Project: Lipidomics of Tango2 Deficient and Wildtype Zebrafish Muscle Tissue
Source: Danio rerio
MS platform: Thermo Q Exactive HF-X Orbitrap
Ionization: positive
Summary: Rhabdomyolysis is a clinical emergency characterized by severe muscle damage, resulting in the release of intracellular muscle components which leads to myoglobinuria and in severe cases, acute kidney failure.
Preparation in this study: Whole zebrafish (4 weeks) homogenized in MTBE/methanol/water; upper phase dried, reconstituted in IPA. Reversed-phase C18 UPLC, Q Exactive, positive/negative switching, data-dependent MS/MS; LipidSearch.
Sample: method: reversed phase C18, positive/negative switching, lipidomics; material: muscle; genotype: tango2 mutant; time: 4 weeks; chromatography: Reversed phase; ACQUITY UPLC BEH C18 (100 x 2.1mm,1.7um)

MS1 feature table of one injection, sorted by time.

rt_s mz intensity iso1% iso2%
788 684.614 5.9e6 - -
788 467.410 4.9e6 - -
789 914.780 2.7e7 - -
789 888.763 2.4e7 69 -
789 932.765 2.1e7 54 24
789 950.754 1.2e7 80 -
789 218.827 1.1e7 - -
789 763.588 5.9e6 - -
789 726.694 5.4e6 - -
789 708.686 3.4e6 - -
790 869.749 3.7e7 59 18
790 946.749 3.6e7 62 -
790 879.706 3.3e7 63 22
790 855.686 2.9e7 65 -
790 920.310 2.8e7 85 81
790 931.749 2.3e7 - -
790 613.484 1.4e7 44 -
790 974.815 8.5e6 82 -
790 521.436 7.8e6 42 -
790 803.618 7.7e6 58 -
790 960.805 7.3e6 68 -
790 791.618 6.7e6 62 -
790 1769.374 5.7e6 - -
790 523.472 3.0e6 - -
790 897.752 2.9e6 - -
790 1493.951 2.7e6 - -
792 777.602 5.2e6 - -
792 938.780 4.9e6 - -
792 907.679 4.6e6 - -
792 751.586 4.0e6 - -
792 1500.412 4.0e6 - -
792 1353.372 3.3e6 - -
792 1743.354 3.3e6 - -
792 1350.374 3.1e6 - -
792 969.891 2.7e6 - -
793 645.488 3.2e7 44 -
793 539.410 2.3e7 39 -
793 531.441 2.0e7 35 -
793 945.698 1.8e7 67 -
793 796.703 1.5e7 50 -
793 1055.300 1.2e7 80 63
793 831.647 1.0e7 54 -
793 1054.299 1.0e7 - -
793 495.404 7.6e6 - -
793 961.672 6.6e6 96 -
793 1277.356 4.2e6 - -
793 841.838 3.7e6 - -
793 1723.469 3.2e6 - -
793 806.636 3.0e6 - -
794 658.650 5.9e7 45 -
794 809.667 2.7e7 54 -
794 774.661 1.7e7 57 -
794 676.662 1.3e7 - -
794 695.501 8.4e6 50 -
794 638.647 6.9e6 60 -
794 906.845 6.6e6 - -
794 895.727 6.3e6 - -
794 863.749 4.7e6 - -
794 964.795 4.7e6 - -
794 973.727 4.7e6 - -
794 759.572 4.6e6 - -
794 995.709 4.4e6 - -
794 241.195 4.2e6 - -
794 505.426 3.9e6 - -
794 976.774 3.5e6 - -
796 1040.771 5.0e7 75 35
796 923.709 2.7e7 - -
796 699.596 7.5e6 46 -
796 616.503 5.2e6 - -
796 686.681 4.8e6 - -
796 1427.391 4.6e6 - -
796 783.648 4.2e6 60 -
796 959.791 3.8e6 - -
797 848.734 1.4e7 73 29
797 830.672 5.9e6 - -
797 643.473 5.1e6 - -
797 689.646 4.6e6 - -
797 882.716 3.9e6 - -
797 836.732 3.2e6 - -
797 639.499 3.0e6 - -
797 1419.931 2.7e6 - -
797 1648.450 2.6e6 - -
799 788.677 5.5e7 56 -
799 264.269 5.1e7 15 -
799 650.645 3.4e7 49 -
799 614.624 2.9e7 46 -
799 762.661 2.1e7 52 -
799 581.457 1.9e7 - -
799 1017.775 1.4e7 - -
799 656.653 1.3e7 57 -
799 908.733 9.5e6 83 41
799 1002.789 8.3e6 - -
799 493.425 7.7e6 41 -
799 771.650 6.2e6 - -
799 489.394 5.8e6 - -
799 1469.948 5.7e6 - -
799 897.756 4.7e6 - -
799 671.502 4.3e6 - -
799 283.283 2.9e6 - -
800 857.663 6.1e7 59 -
